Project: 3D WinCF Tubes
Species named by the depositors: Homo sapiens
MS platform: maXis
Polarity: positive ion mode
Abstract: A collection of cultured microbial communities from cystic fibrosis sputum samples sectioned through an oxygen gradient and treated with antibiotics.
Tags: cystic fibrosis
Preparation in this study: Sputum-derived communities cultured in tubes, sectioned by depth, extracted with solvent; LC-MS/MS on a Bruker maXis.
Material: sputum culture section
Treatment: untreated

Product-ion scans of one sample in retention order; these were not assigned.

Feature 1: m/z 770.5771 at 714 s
strong (>30%): 261.073 263.092 267.084 279.085 285.099 307.082 325.092 335.147 381.151 437.218 438.216
medium (5-30%): 126.052 184.069 217.081 219.058 239.094 243.063 245.092 265.073 275.121 308.087 767.603

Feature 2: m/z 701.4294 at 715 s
strong (>30%): 184.071 645.366 646.372
medium (5-30%): 228.149 569.327 624.384 645.488 647.369 699.630
weak (<5%): 95.079 136.119 185.080 192.183 285.007 354.933 381.279 454.855 488.414 498.287 634.494 641.452 698.952

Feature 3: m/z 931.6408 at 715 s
strong (>30%): 323.109 929.645 931.646
medium (5-30%): 87.039 145.080 175.127 226.953 239.229 266.914 297.107 305.095 305.165 324.118 362.160 603.546 615.530 762.483 805.017 927.650 927.898 928.670 929.657

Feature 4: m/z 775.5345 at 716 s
strong (>30%): 775.535
medium (5-30%): 267.085 285.097
weak (<5%): 78.027 137.127 164.003 181.147 193.081 219.063 226.206 263.089 268.087 282.102 283.071 307.081 337.214 341.155 397.229 631.718 663.409 664.414 666.418

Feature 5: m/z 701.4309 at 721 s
strong (>30%): 184.072 645.372
medium (5-30%): 80.940 128.947 147.014 183.022 185.077 190.012 199.207 267.112 274.927 290.196 326.280 361.249 459.284 461.395 530.280 562.962 563.508 564.537 647.375 699.506

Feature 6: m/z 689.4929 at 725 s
strong (>30%): 689.494
medium (5-30%): 143.908 149.057 161.093 162.047 177.108 179.060 193.132 241.070 318.183 323.160 323.282 410.853 414.993 427.826 465.236 577.372 617.474 631.482 657.525 686.631 687.541

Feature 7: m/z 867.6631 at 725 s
strong (>30%): 305.099 323.111 362.158 436.234
medium (5-30%): 207.994 259.101 287.096 319.220 341.128 349.200 360.145 363.161 378.748 379.176 380.168 381.169 397.185 437.240 481.218 509.311 605.461 867.658

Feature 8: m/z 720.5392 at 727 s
strong (>30%): 608.420 720.535
medium (5-30%): 145.991 184.080 208.895 218.916 293.145 298.029 306.130 423.352 434.123 436.261 452.295 454.286 496.287 509.589 562.412 565.426 608.478 609.415 717.622 718.557

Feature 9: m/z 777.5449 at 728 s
strong (>30%): 267.080 775.530 777.547
medium (5-30%): 106.125 133.060 148.027 149.091 165.846 175.034 184.073 249.075 250.072 283.081 288.125 334.146 339.128 390.313 397.212 605.401 619.347 626.262 736.016

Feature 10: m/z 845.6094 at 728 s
strong (>30%): 843.612 845.606
medium (5-30%): 87.035 101.066 111.987 135.111 142.116 166.089 177.089 178.022 207.091 299.100 376.947 491.339 565.373 633.521 666.449 679.475 758.561 788.575 808.017 827.362

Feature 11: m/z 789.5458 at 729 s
strong (>30%): 789.545
medium (5-30%): 120.086 124.084 125.893 133.077 184.070 237.130 268.119 297.130 367.227 369.222 448.269 466.257 467.120 468.203 618.449 664.508 678.406 721.560 729.521 786.579 787.597

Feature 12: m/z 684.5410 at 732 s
strong (>30%): 239.052
medium (5-30%): 125.020 149.056 175.037 177.050 178.063 179.026 193.043 194.050 195.060 221.042 238.835 241.067 257.062 258.079 295.118 305.165 313.130 323.067 425.253 577.370 682.588

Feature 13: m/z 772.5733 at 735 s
strong (>30%): 391.282 772.569
medium (5-30%): 133.082 162.986 164.011 255.150 266.142 267.081 285.129 317.199 335.216 350.199 353.156 354.219 370.018 377.265 425.266 480.328 519.359 578.903 645.548 661.463

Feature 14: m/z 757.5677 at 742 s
strong (>30%): 757.570
medium (5-30%): 281.051 515.385 646.445 755.562
weak (<5%): 72.874 79.967 87.043 115.111 127.087 204.088 239.050 240.059 282.088 284.262 355.068 433.251 516.371 559.401 645.532 689.496 755.237

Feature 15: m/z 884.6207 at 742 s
strong (>30%): 884.617
medium (5-30%): 116.077 124.086 133.061 175.032 247.205 254.953 297.087 298.984 319.078 337.135 346.057 372.438 375.163 383.319 402.240 435.234 506.354 519.826 661.553 673.938 690.500

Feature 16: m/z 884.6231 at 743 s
strong (>30%): 884.621
medium (5-30%): 118.080 124.080 132.106 176.062 189.974 206.132 261.103 279.085 279.138 282.142 297.097 347.172 354.168 374.164 375.165 392.168 396.215 449.228 518.925 729.663 824.607

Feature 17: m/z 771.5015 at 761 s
strong (>30%): 442.277 703.512 704.515
medium (5-30%): 133.082 168.037 228.087 235.056 285.092 289.989 322.204 350.197 351.217 368.207 392.288 424.263 425.271 481.336 554.406 555.403 560.508 712.532 769.683

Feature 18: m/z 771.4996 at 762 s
strong (>30%): 424.267 703.508 704.516
medium (5-30%): 89.100 108.955 184.070 229.994 239.071 241.154 295.126 333.188 335.187 335.311 479.462 480.334 500.934 554.403 591.384 639.488 703.414 706.540 769.603

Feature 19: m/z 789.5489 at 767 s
strong (>30%): 124.084 279.091 348.143 789.544
medium (5-30%): 110.104 111.061 132.092 153.052 184.074 226.957 231.150 258.146 262.074 278.995 297.100 298.096 330.131 352.219 353.154 617.400 677.415 731.533

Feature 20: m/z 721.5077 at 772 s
strong (>30%): 663.457 685.433
medium (5-30%): 124.934 221.039 284.128 284.273 310.974 315.269 320.151 362.955 495.556 542.487 551.325 556.537 608.385 608.556 664.453 666.178 666.489 685.325 718.558 719.543

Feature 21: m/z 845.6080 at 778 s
strong (>30%): 845.611
medium (5-30%): 86.092 100.107 120.073 124.086 136.088 152.121 179.132 180.073 180.107 180.141 181.095 181.135 182.127 183.118 184.072 184.105 186.142 280.097 297.095 298.095 617.508

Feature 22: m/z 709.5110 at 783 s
strong (>30%): 495.262 496.268 551.324 552.327 607.388 608.390 663.453 664.454
medium (5-30%): 163.999 186.070 337.204 439.200 553.335 607.459 608.475 609.395 610.394 643.520 665.450 666.453 705.521 706.523

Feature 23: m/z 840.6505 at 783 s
strong (>30%): 279.083 297.094
medium (5-30%): 109.071 164.007 173.076 176.138 178.119 179.089 179.135 180.118 182.089 233.145 235.055 251.085 280.091 298.095 312.064 362.923 409.214 617.507 779.562 780.572

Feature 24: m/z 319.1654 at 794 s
strong (>30%): 237.110 319.166
medium (5-30%): 107.061 120.879 124.062 134.051 175.079 175.103 188.077 197.085 205.143 212.096 212.120 213.112 214.128 220.082 222.086 238.100 261.112 262.109 279.133 302.139
